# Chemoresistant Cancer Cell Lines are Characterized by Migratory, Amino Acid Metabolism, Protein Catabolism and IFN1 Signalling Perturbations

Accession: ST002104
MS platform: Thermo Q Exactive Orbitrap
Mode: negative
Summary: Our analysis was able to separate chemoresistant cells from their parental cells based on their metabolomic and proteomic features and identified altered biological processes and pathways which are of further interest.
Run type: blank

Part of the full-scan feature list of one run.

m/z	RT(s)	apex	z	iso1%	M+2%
131.0346	393	1.6e5	-	-	-
117.0748	393	1.5e5	-	-	-
115.0761	393	1.4e5	-	-	-
159.0298	393	1.4e5	-	-	-
223.8096	394	1.7e5	-	-	-
116.8939	394	1.6e5	-	-	-
528.4563	394	1.4e5	-	-	-
549.2700	395	1.8e5	-	-	-
281.2484	395	1.7e5	-	-	-
91.0399	395	1.6e5	-	-	-
87.0085	395	1.5e5	-	-	-
103.9987	396	1.5e5	-	-	-
298.1893	397	2.6e5	-	-	-
203.8186	397	2.4e5	-	-	-
253.2170	397	1.6e5	-	-	-
411.6920	397	1.5e5	-	-	-
214.8591	397	1.3e5	-	-	-
230.8273	398	1.6e5	-	-	-
587.2022	399	1.2e5	-	-	-
461.6646	399	1.3e5	-	-	-
454.6635	400	1.6e5	-	-	-
282.8318	401	2.2e5	-	-	-
117.0748	401	1.4e5	-	-	-
117.0554	401	1.3e5	-	-	-
288.1563	402	2.6e5	-	-	-
205.8058	402	1.8e5	-	-	-
562.5642	402	1.6e5	-	-	-
221.1542	402	1.2e5	-	-	-
277.8018	402	1.1e5	-	-	-
481.6579	403	1.8e5	-	-	-
207.8646	403	1.7e5	-	-	-
322.7586	403	1.7e5	-	-	-
294.1792	403	1.7e5	-	-	-
453.3346	403	1.4e5	-	-	-
139.9174	403	1.2e5	-	-	-
115.0761	404	1.2e5	-	-	-
367.7291	405	5.9e5	-	-	-
325.6910	405	2.0e5	-	-	-
173.0452	405	1.9e5	-	-	-
390.6654	405	1.6e5	-	-	-
481.5953	405	1.5e5	-	-	-
204.8978	405	1.4e5	-	-	-
203.8688	406	7.2e5	-	-	-
205.8673	406	6.8e5	-	-	-
114.9319	406	2.1e5	-	-	-
564.5635	406	1.8e5	-	-	-
105.9320	406	1.7e5	-	-	-
235.1697	406	1.7e5	-	-	-
404.6638	406	1.5e5	-	-	-
203.8025	407	2.3e5	-	-	-
579.5282	407	2.2e5	-	-	-
225.1721	407	1.7e5	-	-	-
186.8713	407	1.6e5	-	-	-
95.9799	407	1.3e5	-	-	-
203.8598	408	1.6e5	-	-	-
741.4268	409	1.8e5	-	-	-
212.8238	409	1.6e5	-	-	-
159.0295	409	1.4e5	-	-	-
471.6341	409	1.4e5	-	-	-
215.8355	409	1.2e5	-	-	-
402.6655	409	1.1e5	-	-	-
316.6926	410	1.5e5	-	-	-
184.9675	410	1.5e5	-	-	-
385.2337	411	1.6e5	-	-	-
188.8287	412	1.7e5	-	-	-
174.9129	412	1.4e5	-	-	-
239.1393	412	1.2e5	-	-	-
263.7778	413	1.4e5	-	-	-
91.0399	413	1.3e5	-	-	-
117.0190	413	1.2e5	-	-	-
224.8017	414	1.8e5	-	-	-
312.6973	415	3.1e5	-	-	-
286.8014	415	2.0e5	-	-	-
516.3306	415	1.5e5	-	-	-
481.6585	415	1.4e5	-	-	-
130.0923	417	1.5e5	-	-	-
128.0715	417	1.2e5	-	-	-
131.0347	417	1.1e5	-	-	-
203.8083	418	2.0e5	-	-	-
391.6883	418	1.6e5	-	-	-
164.0714	419	1.5e5	-	-	-
164.9282	420	1.9e5	-	-	-
412.6266	420	1.4e5	-	-	-
205.8056	421	2.4e5	-	-	-
203.8186	421	2.3e5	-	-	-
250.8167	421	1.9e5	-	-	-
221.7889	421	1.9e5	-	-	-
294.1794	421	1.8e5	-	-	-
166.9261	421	1.7e5	-	-	-
264.8248	421	1.6e5	-	-	-
390.6657	421	1.5e5	-	-	-
246.8589	421	1.3e5	-	-	-
244.8602	421	1.2e5	-	-	-
117.0554	422	1.2e5	-	-	-
312.6991	424	1.9e5	-	-	-
224.8017	424	1.6e5	-	-	-
473.3109	424	1.4e5	-	-	-
269.2481	424	1.4e5	-	-	-
118.9332	424	1.3e5	-	-	-
87.0085	424	1.1e5	-	-	-
378.7280	425	1.9e5	-	-	-
166.9570	425	1.8e5	-	-	-
123.8968	425	1.7e5	-	-	-
180.9178	425	1.7e5	-	-	-
213.8380	425	1.3e5	-	-	-
141.9154	426	1.3e5	-	-	-
105.9318	427	1.6e5	-	-	-
205.7945	428	2.3e5	-	-	-
481.5949	428	1.3e5	-	-	-
119.0347	430	1.9e5	-	-	-
204.8980	430	1.6e5	-	-	-
257.2392	430	1.5e5	-	-	-
139.9173	431	1.9e5	-	-	-
369.7270	431	1.7e5	-	-	-
121.9494	431	1.1e5	-	-	-
294.7923	432	2.2e5	-	-	-
188.8695	433	2.1e5	-	-	-
298.6917	433	1.8e5	-	-	-
195.8717	433	1.7e5	-	-	-
166.9571	433	1.4e5	-	-	-
579.5286	433	1.4e5	-	-	-
117.0192	434	1.2e5	-	-	-
92.0673	435	1.3e5	-	-	-
177.0917	436	1.8e5	-	-	-
483.5943	436	1.7e5	-	-	-
203.8033	437	2.1e5	-	-	-
329.2690	437	2.0e5	-	-	-
235.1699	437	1.8e5	-	-	-
154.0870	437	1.7e5	-	-	-
474.6626	437	1.6e5	-	-	-
474.5919	437	1.2e5	-	-	-
597.3863	438	2.7e5	-	-	-
239.1395	438	1.3e5	-	-	-
294.8210	439	2.4e5	-	-	-
294.1791	439	1.8e5	-	-	-
311.7363	439	1.6e5	-	-	-
185.6071	439	1.5e5	-	-	-
378.7284	439	1.5e5	-	-	-
160.9492	439	1.2e5	-	-	-
183.1384	440	1.4e5	-	-	-
656.4882	440	2.1e5	-	-	-
207.8639	440	2.0e5	-	-	-
388.7276	440	1.8e5	-	-	-
172.9574	440	1.4e5	-	-	-
188.8696	441	1.7e5	-	-	-
228.8291	442	1.3e5	-	-	-
96.9772	442	1.2e5	-	-	-
396.6580	443	2.1e5	-	-	-
294.7924	443	1.9e5	-	-	-
292.7947	443	1.7e5	-	-	-
90.0276	443	1.3e5	-	-	-
396.6938	443	1.3e5	-	-	-
187.8749	444	2.0e5	-	-	-
225.1490	444	1.9e5	-	-	-
180.9177	444	1.8e5	-	-	-
412.6255	444	1.4e5	-	-	-
208.8332	445	4.3e5	-	-	-
224.8017	445	2.0e5	-	-	-
159.0658	445	1.5e5	-	-	-
516.3285	445	1.3e5	-	-	-
485.5904	446	1.4e5	-	-	-
203.8082	447	2.3e5	-	-	-
453.3341	447	1.5e5	-	-	-
131.0347	447	1.3e5	-	-	-
250.8167	449	3.1e5	-	-	-
225.1720	449	1.7e5	-	-	-
294.8189	449	1.5e5	-	-	-
488.5982	450	2.3e5	-	-	-
248.8190	450	1.9e5	-	-	-
91.0399	450	1.8e5	-	-	-
159.0295	450	1.4e5	-	-	-
229.1440	450	1.4e5	-	-	-
579.5263	451	1.6e5	-	-	-
315.7314	452	2.6e5	-	-	-
294.7094	452	2.4e5	-	-	-
137.9536	452	1.3e5	-	-	-
410.6293	452	1.2e5	-	-	-
225.1489	454	1.7e5	-	-	-
296.7974	455	2.9e5	-	-	-
312.6962	455	2.6e5	-	-	-
284.8296	455	1.9e5	-	-	-
145.0442	455	1.6e5	-	-	-
116.8939	455	1.5e5	-	-	-
298.1894	456	2.9e5	-	-	-
277.8020	456	1.3e5	-	-	-
101.0605	456	1.3e5	-	-	-
87.0085	456	1.2e5	-	-	-
328.6646	457	1.4e5	-	-	-
117.0190	457	1.3e5	-	-	-
203.8186	458	3.8e5	-	-	-
319.6982	458	2.1e5	-	-	-
204.8978	458	1.6e5	-	-	-
294.1793	459	1.2e5	-	-	-
433.1385	459	1.2e5	-	-	-
188.8288	460	1.8e5	-	-	-
223.8096	460	1.5e5	-	-	-
483.5941	460	1.4e5	-	-	-
205.7953	460	2.4e5	-	-	-
203.7977	460	1.9e5	-	-	-
369.7269	460	1.5e5	-	-	-
294.7010	460	1.5e5	-	-	-
213.8382	460	1.4e5	-	-	-
118.9333	460	1.3e5	-	-	-
481.5959	460	1.1e5	-	-	-
474.6624	461	1.6e5	-	-	-
177.0916	461	1.4e5	-	-	-
390.6656	461	1.4e5	-	-	-
128.0715	461	1.2e5	-	-	-
116.9052	461	1.1e5	-	-	-
123.8968	462	1.8e5	-	-	-
316.6921	462	1.4e5	-	-	-
183.1385	462	1.2e5	-	-	-
296.7910	463	1.3e5	-	-	-
115.0762	463	1.1e5	-	-	-
256.7998	464	1.6e5	-	-	-
412.6262	464	1.3e5	-	-	-
203.8685	465	5.6e5	-	-	-
203.8026	465	2.8e5	-	-	-
207.8640	465	1.9e5	-	-	-
171.8711	465	1.5e5	-	-	-
131.0347	465	1.4e5	-	-	-
119.0346	465	1.1e5	-	-	-
391.6892	466	1.6e5	-	-	-
171.1025	467	1.5e5	-	-	-
284.8296	467	1.5e5	-	-	-
169.8733	468	1.5e5	-	-	-
454.6638	469	1.4e5	-	-	-
243.8140	469	1.4e5	-	-	-
130.0922	470	1.7e5	-	-	-
369.7266	470	1.6e5	-	-	-
132.9292	470	1.5e5	-	-	-
239.1393	470	1.2e5	-	-	-
549.2700	470	1.2e5	-	-	-
292.7328	470	2.5e5	-	-	-
116.8938	470	1.5e5	-	-	-
402.6654	470	1.3e5	-	-	-
183.1389	470	1.2e5	-	-	-
117.0748	471	2.0e5	-	-	-
496.5889	471	1.8e5	-	-	-
739.4289	471	1.4e5	-	-	-
265.1471	472	2.0e5	-	-	-
223.8096	472	1.5e5	-	-	-
185.6071	472	1.4e5	-	-	-
585.2022	472	1.2e5	-	-	-
121.0504	472	1.2e5	-	-	-
286.8014	473	1.9e5	-	-	-
465.6610	473	1.4e5	-	-	-
172.0975	474	3.3e5	-	-	-
281.2485	474	1.4e5	-	-	-
91.0398	474	1.3e5	-	-	-
205.8057	475	3.6e5	-	-	-
207.8630	475	2.0e5	-	-	-
213.8380	476	1.3e5	-	-	-
477.6275	477	1.7e5	-	-	-
159.0659	477	1.6e5	-	-	-
209.8374	477	1.5e5	-	-	-
221.1541	477	1.1e5	-	-	-
328.6645	478	1.5e5	-	-	-
515.3274	479	6.6e5	1	26	-
309.1732	479	1.6e5	-	-	-
296.7974	480	2.6e5	-	-	-
128.0715	480	1.2e5	-	-	-
186.8310	480	1.2e5	-	-	-
312.6965	481	3.2e5	-	-	-
188.8696	481	2.0e5	-	-	-
195.8718	481	1.4e5	-	-	-
126.0558	481	1.3e5	-	-	-
378.7293	481	1.2e5	-	-	-
294.7192	482	1.6e5	-	-	-
215.8356	482	1.5e5	-	-	-
388.7272	483	1.4e5	-	-	-
294.7084	484	1.6e5	-	-	-
212.8446	484	1.5e5	-	-	-
235.1699	484	1.5e5	-	-	-
280.7951	485	3.3e5	-	-	-
239.8187	485	2.1e5	-	-	-
329.2689	485	1.8e5	-	-	-
385.7215	485	1.7e5	-	-	-
481.5952	485	1.4e5	-	-	-
159.0295	485	1.2e5	-	-	-
115.0761	486	1.6e5	-	-	-
292.0103	486	1.5e5	-	-	-
239.1394	486	1.4e5	-	-	-
465.6609	486	1.2e5	-	-	-
483.5937	487	1.4e5	-	-	-
169.0979	488	4.2e5	-	-	-
117.0190	488	1.2e5	-	-	-
650.4940	488	1.2e5	-	-	-
205.8479	489	4.5e5	-	-	-
169.8733	489	1.3e5	-	-	-
226.7986	489	1.2e5	-	-	-
404.6631	490	1.6e5	-	-	-
224.8018	490	1.6e5	-	-	-
105.9321	490	1.3e5	-	-	-
294.1793	490	1.2e5	-	-	-
115.0398	490	2.7e5	-	-	-
186.8714	490	2.0e5	-	-	-
118.0506	490	1.2e5	-	-	-
222.8036	490	1.2e5	-	-	-
319.6980	493	2.1e5	-	-	-
587.2000	493	1.2e5	-	-	-
282.8318	494	2.1e5	-	-	-
281.2484	494	1.6e5	-	-	-
225.1489	494	1.6e5	-	-	-
118.9333	494	1.6e5	-	-	-
410.6279	494	1.4e5	-	-	-
116.8940	495	1.4e5	-	-	-
168.8650	495	1.2e5	-	-	-
249.7818	495	1.2e5	-	-	-
171.8711	495	1.1e5	-	-	-
292.7939	496	1.3e5	-	-	-
309.1727	496	1.1e5	-	-	-
322.7585	497	1.2e5	-	-	-
154.0869	497	1.1e5	-	-	-
290.0127	498	2.7e5	-	-	-
463.6636	498	1.5e5	-	-	-
284.8298	498	1.4e5	-	-	-
316.6924	498	1.3e5	-	-	-
218.8582	499	2.0e5	-	-	-
91.0398	499	1.5e5	-	-	-
188.8695	500	1.1e5	-	-	-
96.9385	500	1.6e5	-	-	-
176.8604	500	1.2e5	-	-	-
223.8096	501	1.2e5	-	-	-
123.8968	502	1.9e5	-	-	-
390.6650	502	1.6e5	-	-	-
207.8624	503	1.8e5	-	-	-
171.1025	503	1.8e5	-	-	-
597.3867	503	1.7e5	-	-	-
292.8199	503	1.5e5	-	-	-
328.6644	503	1.4e5	-	-	-
310.6978	503	1.2e5	-	-	-
224.8018	504	1.2e5	-	-	-
121.9306	505	1.8e5	-	-	-
139.9174	506	3.0e5	-	-	-
172.9574	506	2.6e5	-	-	-
178.8729	506	1.3e5	-	-	-
292.7328	507	3.0e5	-	-	-
294.7095	507	1.9e5	-	-	-
248.8191	507	1.4e5	-	-	-
390.6981	508	1.4e5	-	-	-
245.9862	508	1.3e5	-	-	-
130.0822	508	1.1e5	-	-	-
481.5946	509	1.6e5	-	-	-
169.8731	510	1.4e5	-	-	-
390.6655	510	1.6e5	-	-	-
116.8940	510	1.4e5	-	-	-
235.1695	510	1.2e5	-	-	-
203.8186	511	3.6e5	-	-	-
195.8717	511	1.6e5	-	-	-
221.1543	511	1.4e5	-	-	-
161.0450	511	1.3e5	-	-	-
652.4926	512	1.9e5	-	-	-
221.7888	512	1.9e5	-	-	-
205.8479	513	4.2e5	-	-	-
381.2029	513	1.9e5	-	-	-
369.7271	513	1.7e5	-	-	-
215.8358	513	1.4e5	-	-	-
186.8308	514	1.8e5	-	-	-
177.0917	514	1.5e5	-	-	-
204.8980	514	1.3e5	-	-	-
292.0104	515	1.8e5	-	-	-
477.6274	515	1.4e5	-	-	-
496.5892	516	1.5e5	-	-	-
393.1997	517	1.2e5	-	-	-
258.7985	517	1.1e5	-	-	-
117.0747	518	2.1e5	-	-	-
329.2693	518	1.5e5	-	-	-
176.8602	518	1.3e5	-	-	-
171.8710	518	1.1e5	-	-	-
282.8318	519	1.9e5	-	-	-
139.0068	521	2.8e5	-	-	-
205.8578	521	2.6e5	-	-	-
185.6070	521	2.4e5	-	-	-
174.9125	521	1.7e5	-	-	-
485.5910	521	1.5e5	-	-	-
114.9318	521	1.6e5	-	-	-
126.0558	521	1.2e5	-	-	-
215.1284	522	1.4e5	-	-	-
203.8082	523	2.1e5	-	-	-
316.6916	523	1.7e5	-	-	-
224.8016	523	1.6e5	-	-	-
284.8297	523	1.6e5	-	-	-
294.1792	524	1.4e5	-	-	-
139.9504	524	1.2e5	-	-	-
209.8374	525	1.6e5	-	-	-
453.3335	525	1.6e5	-	-	-
96.9386	525	1.6e5	-	-	-
286.8018	525	1.2e5	-	-	-
188.8697	527	1.5e5	-	-	-
336.6541	528	1.2e5	-	-	-
118.0506	529	1.5e5	-	-	-
483.5942	529	1.4e5	-	-	-
204.8296	530	1.8e5	-	-	-
294.7102	530	1.6e5	-	-	-
188.9034	530	1.5e5	-	-	-
381.2026	530	1.2e5	-	-	-
277.8019	531	1.2e5	-	-	-
329.2689	531	2.0e5	-	-	-
391.6887	531	1.3e5	-	-	-
